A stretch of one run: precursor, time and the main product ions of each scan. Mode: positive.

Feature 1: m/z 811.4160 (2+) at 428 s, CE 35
large (> 33 %): 680.0858, 736.5765
medium (8–33 %): 666.0521, 737.5275, 788.1349, 1065.4778, 1164.4851, 1165.5278
small (≤ 8 %): 681.0709, 722.3755, 723.2113, 793.2184, 794.0600, 1221.5585

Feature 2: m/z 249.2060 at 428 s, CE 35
large (> 33 %): 173.0245
medium (8–33 %): 115.0326, 117.0644, 231.0812
small (≤ 8 %): 101.0615, 132.9195, 159.1860, 175.0478, 189.1818, 191.0510, 193.1122, 202.9723, 205.1096, 221.1034

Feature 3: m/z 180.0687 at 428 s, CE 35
large (> 33 %): 88.0186
small (≤ 8 %): 90.0611, 116.0647, 134.1216, 162.0669

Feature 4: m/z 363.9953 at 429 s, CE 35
large (> 33 %): 274.0461, 303.9041, 320.0083, 345.9904
medium (8–33 %): 152.1850, 214.0862, 229.9601, 257.8788, 271.9656, 301.2708, 315.9976, 334.0357, 335.7902, 347.1774

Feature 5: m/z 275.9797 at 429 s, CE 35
large (> 33 %): 203.9718, 229.9815
medium (8–33 %): 186.0486, 213.9709, 231.9348, 248.1309, 257.1035, 258.0501
small (≤ 8 %): 158.1837, 160.0419, 212.0975, 228.1528, 240.0779, 252.8298

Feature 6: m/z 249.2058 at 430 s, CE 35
large (> 33 %): 115.0079, 173.1925
medium (8–33 %): 117.0848, 174.9882, 230.9372
small (≤ 8 %): 133.0668, 159.0023, 191.0780, 193.0825, 202.9546, 205.0527, 206.1569, 232.1245, 239.9151

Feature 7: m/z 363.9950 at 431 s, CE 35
large (> 33 %): 152.1783, 274.0249, 319.9230, 346.0507
medium (8–33 %): 230.1328, 272.1262, 276.0774, 301.8791, 304.2267, 318.3792, 320.7361, 328.1658, 345.3712, 354.6764

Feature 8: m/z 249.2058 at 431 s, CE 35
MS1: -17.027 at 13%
large (> 33 %): 115.0615, 173.0207
medium (8–33 %): 117.0766, 174.9809, 230.9598
small (≤ 8 %): 101.1251, 133.0624, 159.0657, 191.0910, 203.0916, 205.0019, 217.0105, 220.9762, 232.0466

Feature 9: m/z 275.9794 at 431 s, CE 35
large (> 33 %): 203.9643, 230.0548
medium (8–33 %): 186.0210, 214.0382, 232.1271, 247.8746, 258.1067
small (≤ 8 %): 160.9393, 183.9534, 184.9440, 188.9400, 195.2433, 234.8184, 257.1870

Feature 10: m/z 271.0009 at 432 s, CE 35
large (> 33 %): 230.0349, 253.1464
medium (8–33 %): 136.1605, 147.1326, 171.0159, 211.0741, 226.2838, 239.1359, 242.9247, 252.1784, 254.1307
small (≤ 8 %): 198.8948, 225.2265, 255.0248

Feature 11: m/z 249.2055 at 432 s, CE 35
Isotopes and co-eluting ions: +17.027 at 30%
large (> 33 %): 115.0771, 173.0497
medium (8–33 %): 116.9873, 230.9287
small (≤ 8 %): 101.1360, 133.0819, 175.0704, 186.9612, 191.1136, 203.0749, 205.1341, 207.0809, 221.0568

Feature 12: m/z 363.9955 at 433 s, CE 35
large (> 33 %): 274.0245, 304.0329, 320.0578, 345.9236
medium (8–33 %): 152.1769, 229.2847, 230.0974, 249.0981, 257.8627, 300.1617, 302.1538, 332.1599, 333.3111, 333.9535

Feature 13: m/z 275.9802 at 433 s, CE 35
large (> 33 %): 203.9388, 229.9180
medium (8–33 %): 186.0375, 214.0937, 231.9453, 258.1152
small (≤ 8 %): 147.1695, 161.0306, 175.8731, 201.9666, 211.8187, 216.1015, 246.2090, 248.0839

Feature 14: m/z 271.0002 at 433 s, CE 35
large (> 33 %): 230.0708, 253.1210
medium (8–33 %): 170.8317, 173.0271, 198.7997, 211.1208, 225.0490, 227.0680, 241.0160, 243.1679
small (≤ 8 %): 184.0810, 226.0761, 247.7756, 251.2425

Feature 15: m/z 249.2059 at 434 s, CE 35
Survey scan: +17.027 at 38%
large (> 33 %): 115.0530, 173.0358
medium (8–33 %): 117.1502, 231.1390
small (≤ 8 %): 101.0944, 133.1339, 135.1302, 159.0082, 174.9736, 191.1328, 202.9998, 205.1206, 221.1080

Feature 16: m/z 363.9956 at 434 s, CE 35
large (> 33 %): 274.0273, 304.0358, 320.0819, 346.0808
medium (8–33 %): 230.0858, 255.9729, 257.7708, 276.0796, 301.9573, 319.2169, 328.0679, 345.3818, 347.1319
small (≤ 8 %): 317.8313

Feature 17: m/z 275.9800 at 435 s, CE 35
large (> 33 %): 203.9581, 230.0278
medium (8–33 %): 185.8733, 213.9377, 231.7833, 258.0065
small (≤ 8 %): 135.0996, 189.2108, 212.1339, 228.2497, 232.8250, 235.0283, 252.7588, 259.2702

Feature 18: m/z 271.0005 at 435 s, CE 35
large (> 33 %): 147.1303, 229.9372, 253.0755
medium (8–33 %): 171.0732, 198.8832, 211.0770, 225.1361, 226.0749, 226.9978, 229.2757, 235.2508, 239.0275, 252.0944, 254.9891

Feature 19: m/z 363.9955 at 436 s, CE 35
large (> 33 %): 152.1762, 274.0547, 302.0343, 304.2077, 317.9786, 320.0522, 334.1450, 346.0981
medium (8–33 %): 230.0007, 255.9079, 319.1749, 329.2567, 349.1316, 355.4227

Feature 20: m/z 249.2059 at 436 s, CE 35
large (> 33 %): 173.0790
medium (8–33 %): 114.9813, 117.1089
small (≤ 8 %): 101.0687, 133.0616, 134.9936, 175.0404, 191.0519, 203.0618, 205.0086, 220.9544, 230.9245

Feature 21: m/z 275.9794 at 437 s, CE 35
large (> 33 %): 203.9917, 229.8069
medium (8–33 %): 185.9429, 214.0490, 231.9361, 247.9723, 258.0345
small (≤ 8 %): 189.0500, 202.1897, 212.1370, 216.0611, 220.0694, 240.1104, 245.0365

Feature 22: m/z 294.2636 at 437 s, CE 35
large (> 33 %): 249.0308, 249.9917, 264.0519
medium (8–33 %): 232.0469, 233.0124, 275.9221, 276.9397
small (≤ 8 %): 204.0330, 204.9317, 205.9385, 251.1190, 253.0703, 258.9763, 264.9578

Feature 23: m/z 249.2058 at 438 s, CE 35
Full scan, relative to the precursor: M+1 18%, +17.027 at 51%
large (> 33 %): 115.1083, 173.0043
medium (8–33 %): 117.0267, 175.0648, 230.9532
small (≤ 8 %): 97.0581, 100.9726, 133.0872, 159.1141, 187.0048, 191.1941, 202.9251, 204.9983, 220.7952

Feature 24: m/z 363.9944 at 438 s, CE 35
large (> 33 %): 152.1175, 273.9958, 319.9927, 345.2039, 346.1195
medium (8–33 %): 229.9248, 256.0555, 265.9516, 295.9138, 299.9816, 300.7715, 303.7984, 318.0581, 333.6821

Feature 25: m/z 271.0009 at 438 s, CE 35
large (> 33 %): 229.7871, 253.1609
medium (8–33 %): 147.1524, 198.8197, 211.1454, 215.1615, 225.0771, 226.1832, 227.0153, 235.1685, 243.2177
small (≤ 8 %): 170.9606, 197.2237, 247.7709

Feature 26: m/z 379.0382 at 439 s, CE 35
large (> 33 %): 310.1135, 311.0137
small (≤ 8 %): 361.1054

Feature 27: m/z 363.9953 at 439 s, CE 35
large (> 33 %): 273.9827, 319.8945, 346.0209
medium (8–33 %): 152.0980, 218.1134, 247.0840, 277.0923, 291.9928, 303.6865, 313.8907, 318.1791, 336.2255, 345.1959, 352.9319

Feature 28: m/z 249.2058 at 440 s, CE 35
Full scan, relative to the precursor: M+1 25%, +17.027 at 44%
large (> 33 %): 115.0716, 173.0006
medium (8–33 %): 117.0431, 231.0164
small (≤ 8 %): 101.0838, 133.1017, 135.1246, 159.0709, 174.9744, 186.9914, 191.0622, 203.0808, 204.9827, 221.0514

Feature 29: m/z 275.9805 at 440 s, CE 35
large (> 33 %): 203.9381, 230.0490
medium (8–33 %): 186.0336, 214.1056, 229.2790, 231.9794, 247.9371, 257.2141, 258.0309, 261.1722
small (≤ 8 %): 184.1602, 212.0497, 228.1441, 244.1472

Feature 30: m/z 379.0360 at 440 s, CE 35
large (> 33 %): 310.0507, 310.9586
small (≤ 8 %): 288.8684, 360.9681

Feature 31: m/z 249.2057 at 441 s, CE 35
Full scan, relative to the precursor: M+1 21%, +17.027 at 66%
large (> 33 %): 173.0959
medium (8–33 %): 114.9832, 117.0630, 174.9848
small (≤ 8 %): 101.0859, 159.1452, 186.9609, 193.2280, 203.1171, 205.1023, 221.0924, 231.1415

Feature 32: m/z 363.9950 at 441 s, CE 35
large (> 33 %): 274.1635, 319.9411, 346.1862
medium (8–33 %): 216.9775, 227.8699, 256.0227, 272.1015, 304.0687, 316.0744, 317.9473, 322.9666, 334.0495, 336.1830, 345.2766

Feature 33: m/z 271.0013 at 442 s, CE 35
large (> 33 %): 252.1993, 253.1674
medium (8–33 %): 147.1617, 186.1171, 197.1508, 208.9978, 211.2497, 225.2206, 230.1375, 242.9539, 262.0428
small (≤ 8 %): 173.0645, 199.1149, 254.1139

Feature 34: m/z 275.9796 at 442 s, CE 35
large (> 33 %): 204.0198, 230.0013, 257.9663
medium (8–33 %): 185.9387, 214.0282, 231.9923, 248.0190
small (≤ 8 %): 170.1143, 188.9717, 202.1458, 220.2097, 229.2262, 245.9538, 247.0665

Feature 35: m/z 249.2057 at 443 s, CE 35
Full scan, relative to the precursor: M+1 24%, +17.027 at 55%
large (> 33 %): 115.0626, 173.0482
medium (8–33 %): 117.1016, 230.9450
small (≤ 8 %): 101.0467, 159.0863, 175.0820, 186.9617, 190.9861, 192.9299, 203.0054, 205.0380

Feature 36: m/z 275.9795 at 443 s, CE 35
large (> 33 %): 204.0762, 211.9087, 230.0201, 257.9098
medium (8–33 %): 174.1998, 186.0056, 214.1452, 227.9056, 229.2451, 232.0145, 247.2776, 248.0589
small (≤ 8 %): 200.1009, 216.2730

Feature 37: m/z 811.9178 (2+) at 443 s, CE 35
large (> 33 %): 680.4545, 736.8557
medium (8–33 %): 666.2086, 722.8199, 737.5451, 788.5434, 794.0532, 1165.5559
small (≤ 8 %): 723.5497, 802.1910, 1066.5214, 1164.5712, 1166.5283, 1222.5936

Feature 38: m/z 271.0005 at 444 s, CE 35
large (> 33 %): 230.0998, 253.1227
medium (8–33 %): 109.1312, 147.0161, 183.8110, 197.1653, 211.1276, 225.0419, 225.8196, 226.9666, 227.9418, 240.9529, 241.8181, 247.9606

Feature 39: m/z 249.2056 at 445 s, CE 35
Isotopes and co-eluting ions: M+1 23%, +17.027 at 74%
large (> 33 %): 115.0665, 173.2000
medium (8–33 %): 117.0396, 175.0795, 231.0427
small (≤ 8 %): 101.1126, 133.0077, 187.0665, 191.0565, 193.1241, 203.0045, 205.1479, 206.2335, 223.0262

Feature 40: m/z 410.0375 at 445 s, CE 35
large (> 33 %): 303.0906, 341.9525, 390.9214, 391.9678, 395.0088
medium (8–33 %): 216.9476, 260.9434, 261.9565, 262.9891, 272.9775, 320.1328, 321.1287, 322.0023, 363.9862

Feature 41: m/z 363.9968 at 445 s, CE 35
large (> 33 %): 273.9589, 320.1590, 345.9157
medium (8–33 %): 214.0035, 217.1622, 302.0995, 304.0062, 305.0552, 315.9893, 317.8839, 332.9698, 341.2960, 345.0106, 355.2242

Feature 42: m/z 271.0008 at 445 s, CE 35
large (> 33 %): 230.0150, 253.1943
medium (8–33 %): 173.0602, 186.0187, 201.0190, 211.1957, 224.1927, 225.0005, 227.1149, 235.1633, 239.1142, 255.0668
small (≤ 8 %): 199.1708, 241.0238

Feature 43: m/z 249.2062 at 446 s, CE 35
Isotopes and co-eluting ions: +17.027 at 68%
large (> 33 %): 115.0341, 173.0561
medium (8–33 %): 117.0711, 230.8804
small (≤ 8 %): 101.0752, 158.9613, 175.0334, 187.0187, 189.1246, 191.1634, 202.9419, 205.1611, 220.8986

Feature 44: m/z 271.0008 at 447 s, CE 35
large (> 33 %): 230.0248, 253.0797
medium (8–33 %): 147.1873, 186.0530, 211.1636, 213.0129, 225.0796, 226.9399, 235.1773, 243.0062, 247.8495, 252.2865, 254.0442, 254.9953

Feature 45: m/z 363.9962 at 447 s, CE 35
large (> 33 %): 274.1054, 319.8136, 345.9864
medium (8–33 %): 152.1593, 267.8397, 291.7468, 303.8641, 306.2315, 318.0743, 320.7670, 323.1451, 333.7925, 336.1057, 345.2087

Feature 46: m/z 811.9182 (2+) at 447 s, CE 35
large (> 33 %): 680.2929, 736.8490
medium (8–33 %): 666.3474, 681.0599, 722.8608, 737.4715, 738.0729, 788.5677, 794.0421, 802.2621, 1165.5660
small (≤ 8 %): 1066.5172, 1164.5944, 1166.5974

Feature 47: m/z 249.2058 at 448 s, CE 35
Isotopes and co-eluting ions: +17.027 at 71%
large (> 33 %): 114.9664, 173.1031
medium (8–33 %): 117.1400, 175.0637, 230.9017
small (≤ 8 %): 101.1135, 158.9688, 186.9911, 193.0475, 202.9981, 205.0771, 207.9741, 216.9966, 220.9359

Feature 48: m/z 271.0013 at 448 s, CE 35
large (> 33 %): 229.2642, 229.9517, 252.3098, 253.1215
medium (8–33 %): 147.1168, 185.9992, 211.1217, 225.1936, 226.2324, 227.1200, 234.7587, 239.0099, 243.1725, 262.0739

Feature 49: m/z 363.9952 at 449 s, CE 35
large (> 33 %): 273.8254, 346.1679
medium (8–33 %): 178.8801, 256.1685, 260.1299, 278.0800, 290.1192, 301.8974, 303.8813, 318.1001, 319.3470, 320.1020, 328.0380, 332.6688

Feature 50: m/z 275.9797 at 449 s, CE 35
large (> 33 %): 185.9091, 214.0419, 229.9140, 257.8704
medium (8–33 %): 203.9868, 212.0538, 216.0836, 231.9785, 234.9846, 247.2020, 248.0604, 255.0856, 266.8128
small (≤ 8 %): 206.9427

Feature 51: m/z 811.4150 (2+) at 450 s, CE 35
large (> 33 %): 736.6108
medium (8–33 %): 666.0627, 679.8116, 680.5242, 722.6224, 737.5255, 788.1187, 1164.5496, 1165.5693
small (≤ 8 %): 727.7888, 793.2327, 801.6390, 1065.4709, 1221.5498

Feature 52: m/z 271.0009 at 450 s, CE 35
large (> 33 %): 230.1453, 253.1136
medium (8–33 %): 183.8790, 185.9405, 204.2341, 215.2361, 224.0853, 225.0985, 226.0220, 239.0501, 242.9582, 247.8392, 252.2266, 254.2380

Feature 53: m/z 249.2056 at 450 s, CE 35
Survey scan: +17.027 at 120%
large (> 33 %): 115.0647, 173.1819
medium (8–33 %): 101.1183, 117.0201, 174.9823, 231.0088
small (≤ 8 %): 133.0881, 159.0933, 187.0015, 191.1108, 193.1255, 203.0354, 205.0923, 223.0129

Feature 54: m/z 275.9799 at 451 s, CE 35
large (> 33 %): 203.7928, 230.0414, 257.8108
medium (8–33 %): 185.9265, 201.9120, 210.1922, 214.0504, 219.9711, 232.0681, 245.8170, 247.9185, 262.2311
small (≤ 8 %): 212.0482, 261.0573

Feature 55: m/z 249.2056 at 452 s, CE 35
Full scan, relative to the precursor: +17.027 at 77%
large (> 33 %): 115.0013, 173.1161
medium (8–33 %): 117.1311, 230.9400
small (≤ 8 %): 100.9708, 174.9628, 187.0844, 203.0721, 205.1910, 206.0765, 220.9420, 223.0573, 228.1516, 232.0306

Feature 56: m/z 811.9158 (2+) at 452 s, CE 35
large (> 33 %): 680.3021, 736.7650, 737.6503
medium (8–33 %): 666.2697, 681.0657, 722.8204, 788.6194, 794.1149, 802.1623, 1164.5930, 1165.5413, 1166.5228, 1222.5378
small (≤ 8 %): 1066.5717

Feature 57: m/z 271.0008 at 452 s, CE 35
large (> 33 %): 229.9545, 252.9619
medium (8–33 %): 184.0681, 185.8573, 211.1413, 212.9309, 227.1505, 229.1747, 241.0425, 247.8323, 254.8604
small (≤ 8 %): 199.1629, 209.1480, 250.3122

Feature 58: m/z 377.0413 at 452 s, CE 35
large (> 33 %): 308.9937
medium (8–33 %): 307.9771
small (≤ 8 %): 286.9731, 331.0283, 358.9711

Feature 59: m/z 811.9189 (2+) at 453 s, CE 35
large (> 33 %): 680.4350, 736.8493
medium (8–33 %): 666.2689, 722.8698, 737.5831, 788.6768, 794.0611, 802.2943, 1164.5679, 1165.5393
small (≤ 8 %): 728.0707, 1066.5615, 1166.5811, 1222.5631

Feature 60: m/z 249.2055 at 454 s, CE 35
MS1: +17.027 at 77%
large (> 33 %): 115.0014, 173.0662
medium (8–33 %): 101.0646, 117.1250, 175.0500, 231.0572
small (≤ 8 %): 159.1612, 186.9613, 190.9897, 202.8973, 204.9668, 221.0706, 227.9311, 239.1035

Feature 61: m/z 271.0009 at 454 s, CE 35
large (> 33 %): 229.2735, 229.9252, 253.1264
medium (8–33 %): 147.1823, 184.0212, 186.1622, 197.0831, 211.1557, 225.1405, 226.2557, 240.9947, 243.0861, 247.9189, 252.0098

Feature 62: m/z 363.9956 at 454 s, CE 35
large (> 33 %): 260.0398, 274.0939, 317.8519, 318.9817, 319.9053, 346.1339, 362.0446
medium (8–33 %): 230.1805, 279.1588, 279.9312, 302.0219, 331.9648, 334.0700, 355.3373

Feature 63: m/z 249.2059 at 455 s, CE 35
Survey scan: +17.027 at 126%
large (> 33 %): 173.0637
medium (8–33 %): 117.0994, 230.9818
small (≤ 8 %): 86.1100, 100.9793, 133.0676, 175.1072, 186.9921, 191.1548, 203.0289, 205.0912, 208.0168, 220.9654, 222.9915

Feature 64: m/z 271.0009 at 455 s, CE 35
large (> 33 %): 229.2335, 230.0662, 253.1109
medium (8–33 %): 147.1148, 183.8660, 185.9388, 197.1290, 209.2569, 211.1004, 226.0772, 227.1785, 240.9585, 252.0138, 261.8392

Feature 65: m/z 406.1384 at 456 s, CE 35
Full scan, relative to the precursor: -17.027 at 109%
large (> 33 %): 308.0960, 315.8596, 317.8143, 344.0916, 359.8427, 387.8731
medium (8–33 %): 270.2352, 274.2612, 290.0278, 346.2099, 353.2450, 362.1523, 384.3360, 386.0904

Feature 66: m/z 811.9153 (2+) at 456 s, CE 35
large (> 33 %): 680.2503, 736.8039, 737.5284
medium (8–33 %): 666.5212, 681.0251, 723.0778, 788.6004, 793.6653, 802.1823, 1164.6124, 1165.5828, 1222.6035
small (≤ 8 %): 1066.5422, 1166.5983

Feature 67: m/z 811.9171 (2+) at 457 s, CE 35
large (> 33 %): 680.3184, 736.7872, 737.5098
medium (8–33 %): 666.4824, 681.0512, 722.9838, 788.5627, 794.0399, 802.2227, 1066.5229, 1164.5876, 1165.6079, 1222.5106
small (≤ 8 %): 1166.6328

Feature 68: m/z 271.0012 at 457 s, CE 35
large (> 33 %): 147.1481, 229.2463, 230.0160, 253.1401
medium (8–33 %): 184.0894, 185.9385, 225.0758, 227.0000, 235.1572, 241.0444, 242.9616, 247.8593, 252.2080, 255.0378

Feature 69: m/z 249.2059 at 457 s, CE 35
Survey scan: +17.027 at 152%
large (> 33 %): 173.0911
medium (8–33 %): 115.0208, 117.1414, 175.0165, 231.0670
small (≤ 8 %): 101.0357, 133.1270, 159.1495, 187.0121, 191.1667, 202.9507, 205.0474, 220.9941, 228.1309

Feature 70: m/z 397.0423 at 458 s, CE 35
large (> 33 %): 248.9788, 260.9883, 262.9261, 280.8973, 306.9403, 335.0608, 350.9595, 378.8991
medium (8–33 %): 273.0131, 289.1189, 306.3122, 309.0109
small (≤ 8 %): 332.8811, 360.9809

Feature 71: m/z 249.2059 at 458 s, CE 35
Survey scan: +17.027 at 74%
large (> 33 %): 173.0058
medium (8–33 %): 101.0435, 114.9469, 117.1100, 174.9224, 205.0019, 230.9862
small (≤ 8 %): 132.9482, 186.9940, 191.0504, 203.1255, 208.0493, 220.9887, 222.9465

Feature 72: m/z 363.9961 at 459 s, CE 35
large (> 33 %): 274.1036, 319.9749, 345.7083
medium (8–33 %): 248.1537, 276.0104, 297.0810, 302.3197, 318.0191, 329.2035
small (≤ 8 %): 250.2486, 261.0386, 330.7540, 333.3654, 336.0650

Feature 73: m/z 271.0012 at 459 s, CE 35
large (> 33 %): 230.1280, 253.1103
medium (8–33 %): 109.1433, 147.1790, 184.0741, 185.9221, 211.2021, 225.2171, 227.0469, 234.9653, 242.9914, 247.8215, 252.1831, 261.8792

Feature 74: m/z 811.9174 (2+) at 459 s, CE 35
large (> 33 %): 680.5469, 736.8074, 737.5121
medium (8–33 %): 666.5332, 679.9462, 722.8480, 788.6172, 802.1974, 1165.5205, 1166.5447
small (≤ 8 %): 794.1733, 1066.4932, 1164.4844, 1222.5800

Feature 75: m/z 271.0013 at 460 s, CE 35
large (> 33 %): 229.9503, 253.1194
medium (8–33 %): 147.1560, 186.0894, 197.1197, 211.1217, 225.0182, 227.0176, 243.0752, 248.0844, 249.7685, 254.9741, 262.1269
small (≤ 8 %): 155.1107

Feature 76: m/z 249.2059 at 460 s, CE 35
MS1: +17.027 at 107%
large (> 33 %): 173.0387
medium (8–33 %): 115.0339, 117.0752, 175.0092, 205.1072, 230.9489
small (≤ 8 %): 101.0248, 133.0067, 159.0994, 187.0530, 202.9608, 220.9867, 222.9423, 227.9754

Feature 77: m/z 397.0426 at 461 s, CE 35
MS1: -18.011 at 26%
large (> 33 %): 249.0266, 261.0252, 263.0420, 280.9982, 306.8347, 335.0511, 350.9908, 378.8972
medium (8–33 %): 272.9817, 289.1412, 308.9530, 360.8504
small (≤ 8 %): 291.1068, 332.9191

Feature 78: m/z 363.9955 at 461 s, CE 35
large (> 33 %): 274.0222, 319.9241, 345.7028
medium (8–33 %): 229.2831, 257.7399, 262.0792, 277.0649, 296.7470, 302.0051, 303.9547, 318.0829, 318.8406, 334.1763, 346.8748

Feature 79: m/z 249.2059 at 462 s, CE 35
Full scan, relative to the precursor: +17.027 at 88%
large (> 33 %): 173.1038
medium (8–33 %): 115.0595, 117.0094, 230.9588
small (≤ 8 %): 101.0553, 159.0554, 175.0224, 187.0535, 193.1091, 203.0099, 205.0830, 221.0254, 228.2834, 231.9331

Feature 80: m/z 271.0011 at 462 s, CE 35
large (> 33 %): 147.1201, 230.0586, 253.1271
medium (8–33 %): 186.0167, 211.0220, 224.1943, 225.0599, 227.0589, 227.9749, 229.2245, 243.0952, 247.9239, 252.1338, 255.0380

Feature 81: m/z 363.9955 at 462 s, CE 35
large (> 33 %): 273.9656, 320.0545, 346.1023
medium (8–33 %): 230.0334, 260.1173, 266.1734, 275.9931, 302.0934, 304.1088, 307.9176, 317.8609, 322.8182, 328.0392, 344.9980

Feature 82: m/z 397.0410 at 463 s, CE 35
large (> 33 %): 249.0332, 260.9602, 262.9246, 280.9520, 306.8763, 335.0320, 350.9587, 378.9225
medium (8–33 %): 273.0498, 289.0666, 309.0222
small (≤ 8 %): 216.9443, 333.0512, 360.8802

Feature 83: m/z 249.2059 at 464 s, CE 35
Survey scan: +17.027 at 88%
large (> 33 %): 173.0954
medium (8–33 %): 115.1121, 117.0873, 175.1278, 205.1005, 231.0487
small (≤ 8 %): 86.0710, 101.0956, 159.0507, 187.0638, 191.0040, 193.1641, 203.0782, 208.0293

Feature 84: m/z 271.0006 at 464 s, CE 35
large (> 33 %): 230.0847, 252.2702, 253.0998
medium (8–33 %): 147.1042, 183.9598, 185.9195, 211.2005, 224.2521, 225.1041, 225.9840, 227.0081, 235.1815, 243.2170, 247.8064

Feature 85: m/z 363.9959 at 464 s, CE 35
large (> 33 %): 274.0969, 319.9440, 346.0540
medium (8–33 %): 152.1435, 229.1882, 259.9248, 277.1262, 297.1494, 301.9803, 304.0387, 317.9061, 333.2261, 336.3156, 345.2931

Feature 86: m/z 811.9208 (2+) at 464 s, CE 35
large (> 33 %): 680.2199, 736.7947, 737.5441
medium (8–33 %): 666.2395, 681.0362, 722.8602, 788.4984, 793.6657, 802.3314, 1066.4471, 1164.6229, 1165.5366
small (≤ 8 %): 1166.5750, 1222.5703

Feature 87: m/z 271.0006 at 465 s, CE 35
large (> 33 %): 230.0567, 247.8742, 253.1625
medium (8–33 %): 147.0770, 184.0155, 185.8134, 211.1572, 225.1497, 226.1180, 227.0335, 228.2172, 235.1603, 243.1351, 254.9014

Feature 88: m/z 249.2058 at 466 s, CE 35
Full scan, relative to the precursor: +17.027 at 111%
large (> 33 %): 173.0359
medium (8–33 %): 115.1134, 117.1151, 231.0088
small (≤ 8 %): 101.0950, 133.0083, 174.9826, 187.0084, 188.8149, 191.1003, 203.0245, 205.0103, 207.9365, 223.0152

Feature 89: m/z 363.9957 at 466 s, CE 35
large (> 33 %): 274.0085, 317.7543, 320.0250, 345.3936, 346.0612
medium (8–33 %): 152.1282, 255.8208, 266.0894, 277.2301, 291.9771, 297.2648, 301.3170, 322.1821, 323.0599

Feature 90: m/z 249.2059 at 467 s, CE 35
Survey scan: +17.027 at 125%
large (> 33 %): 173.0113
medium (8–33 %): 115.0467, 117.1183, 231.0347
small (≤ 8 %): 101.0471, 132.8875, 159.1570, 175.0617, 187.0006, 203.0964, 205.0675, 221.0667, 223.0609

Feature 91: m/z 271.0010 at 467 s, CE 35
large (> 33 %): 229.2597, 230.0447, 253.0920
medium (8–33 %): 147.1436, 211.1954, 213.0740, 225.0419, 226.0963, 227.0764, 235.2612, 243.0743, 247.7446, 252.2916, 262.2441

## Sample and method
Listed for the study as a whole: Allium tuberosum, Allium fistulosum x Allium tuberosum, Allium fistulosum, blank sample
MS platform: LTQ-FT (Thermo Fisher Scientific)
Run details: organism: Allium fistulosum; cultivar: Nissatonegi; tissue: leaf
Title: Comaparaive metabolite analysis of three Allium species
